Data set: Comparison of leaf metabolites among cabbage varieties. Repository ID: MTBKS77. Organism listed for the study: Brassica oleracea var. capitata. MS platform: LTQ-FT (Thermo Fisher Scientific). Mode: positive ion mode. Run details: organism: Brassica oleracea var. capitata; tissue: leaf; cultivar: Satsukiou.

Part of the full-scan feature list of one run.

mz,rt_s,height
309.997,1953,9.6e3
241.074,1955,1.1e4
818.894,1955,6.8e3
727.328,1955,6.7e3
609.235,1957,9.8e3
469.347,1957,6.4e3
308.000,1959,1.8e4
379.043,1962,1.2e4
834.910,1962,6.6e3
382.029,1964,2.3e4
224.185,1964,1.6e4
315.093,1964,1.4e4
1118.763,1964,1.2e4
811.456,1964,6.0e3
381.035,1966,3.1e4
1020.494,1966,2.8e4
470.356,1966,2.6e4
811.440,1966,8.1e3
223.443,1968,1.6e4
835.533,1968,1.0e4
376.020,1968,7.0e3
309.997,1972,1.4e4
249.206,1974,1.7e4
377.032,1974,1.7e4
266.232,1976,4.2e4
381.035,1976,3.4e4
487.253,1976,2.1e4
239.211,1976,9.4e3
378.017,1976,5.7e3
380.038,1978,1.6e4
309.997,1978,1.3e4
142.097,1978,1.2e4
378.019,1978,6.6e3
611.215,1978,6.1e3
541.281,1983,2.7e4
1104.704,1983,1.0e4
708.467,1983,7.8e3
266.232,1985,3.8e4
382.028,1985,2.7e4
685.451,1985,5.6e3
249.206,1989,1.5e4
834.407,1989,8.1e3
469.339,1991,1.0e4
1118.792,1991,5.3e3
308.000,1993,2.1e4
470.356,1996,3.3e4
818.397,1998,7.2e3
540.928,2000,7.4e3
224.185,2002,1.6e4
835.534,2002,1.3e4
811.439,2002,7.6e3
540.604,2004,1.3e4
726.344,2004,1.2e4
695.464,2006,1.2e4
1101.763,2006,8.3e3
545.943,2008,1.2e4
380.037,2012,2.0e4
266.235,2012,6.5e3
266.232,2014,4.4e4
1119.650,2014,1.7e4
812.419,2014,1.1e4
142.097,2014,1.0e4
381.035,2016,3.5e4
309.997,2016,1.3e4
728.366,2016,1.2e4
223.448,2019,8.3e3
611.263,2021,7.6e3
381.043,2021,6.1e3
551.330,2021,5.8e3
377.047,2023,8.0e3
1118.794,2025,7.3e3
316.282,2027,2.7e4
316.278,2027,2.1e4
315.093,2027,1.2e4
612.290,2027,9.3e3
540.927,2027,7.7e3
1121.732,2031,2.0e4
308.000,2031,1.8e4
249.206,2031,1.6e4
224.185,2033,1.3e4
1034.511,2033,1.3e4
1124.723,2033,7.7e3
1104.703,2035,1.6e4
223.450,2035,8.3e3
671.464,2035,8.1e3
223.446,2039,1.1e4
834.905,2039,8.6e3
249.206,2041,1.5e4
309.997,2041,1.5e4
697.480,2041,8.6e3
241.074,2043,1.2e4
833.499,2043,7.5e3
376.020,2043,7.3e3
609.235,2045,9.7e3
1120.648,2045,7.3e3
541.274,2047,1.1e4
844.457,2047,5.5e3
142.097,2049,1.1e4
545.943,2049,1.0e4
833.473,2049,7.0e3
818.913,2054,2.5e4
380.039,2054,1.6e4
249.205,2054,1.2e4
235.173,2054,8.6e3
834.408,2056,1.3e4
810.954,2056,1.0e4
223.449,2058,8.8e3
307.993,2058,5.7e3
495.114,2060,2.1e4
728.365,2060,1.4e4
308.000,2062,1.9e4
810.453,2062,1.0e4
379.029,2064,1.5e4
381.035,2066,3.5e4
224.185,2066,1.5e4
834.504,2071,6.1e3
469.347,2073,9.8e3
710.471,2073,8.4e3
493.116,2075,1.8e4
926.468,2075,1.6e4
382.029,2077,2.7e4
223.455,2077,1.4e4
612.288,2079,1.4e4
1134.746,2083,6.4e3
540.603,2085,1.3e4
811.878,2085,6.6e3
811.401,2088,2.1e4
1020.495,2088,1.6e4
726.345,2088,1.6e4
309.997,2088,1.5e4
224.185,2088,1.5e4
812.419,2088,1.1e4
377.046,2088,6.9e3
266.232,2090,4.6e4
833.501,2090,9.0e3
703.509,2092,1.0e4
228.195,2094,4.5e4
610.274,2094,1.9e4
1126.688,2094,1.4e4
632.364,2094,9.6e3
657.265,2094,9.2e3
266.232,2096,4.0e4
315.093,2096,1.8e4
142.097,2096,9.7e3
228.193,2098,9.5e3
378.017,2098,8.8e3
1118.764,2098,8.2e3
318.293,2100,3.5e4
318.298,2100,3.0e4
249.205,2100,1.6e4
640.286,2100,7.6e3
377.048,2100,7.1e3
379.043,2104,1.3e4
626.279,2104,8.3e3
834.908,2104,7.6e3
611.264,2106,7.5e3
223.454,2110,9.6e3
308.000,2114,2.2e4
249.206,2114,2.0e4
851.548,2114,1.7e4
610.211,2114,1.6e4
833.500,2114,1.2e4
540.621,2114,9.6e3
727.329,2116,9.7e3
493.116,2118,1.8e4
709.447,2118,1.1e4
540.927,2118,1.0e4
1104.705,2120,1.1e4
540.602,2120,1.0e4
811.440,2120,7.7e3
469.360,2122,7.7e3
381.026,2122,6.9e3
381.035,2124,3.3e4
551.351,2124,3.0e4
727.510,2124,2.0e4
142.097,2124,1.2e4
726.377,2124,1.1e4
1147.757,2124,9.8e3
1132.738,2126,2.4e4
1119.651,2126,1.9e4
224.185,2126,1.6e4
811.902,2126,1.2e4
726.471,2126,7.8e3
309.997,2129,1.6e4
235.186,2129,6.1e3
726.388,2129,4.5e3
382.029,2131,2.3e4
308.000,2131,2.3e4
198.185,2131,9.6e3
810.453,2131,9.2e3
554.175,2131,8.8e3
377.047,2131,7.4e3
315.093,2133,1.3e4
1118.764,2135,1.4e4
613.210,2135,7.4e3
378.017,2135,5.4e3
381.035,2137,3.5e4
495.114,2143,2.0e4
573.487,2143,1.3e4
1120.654,2143,9.3e3
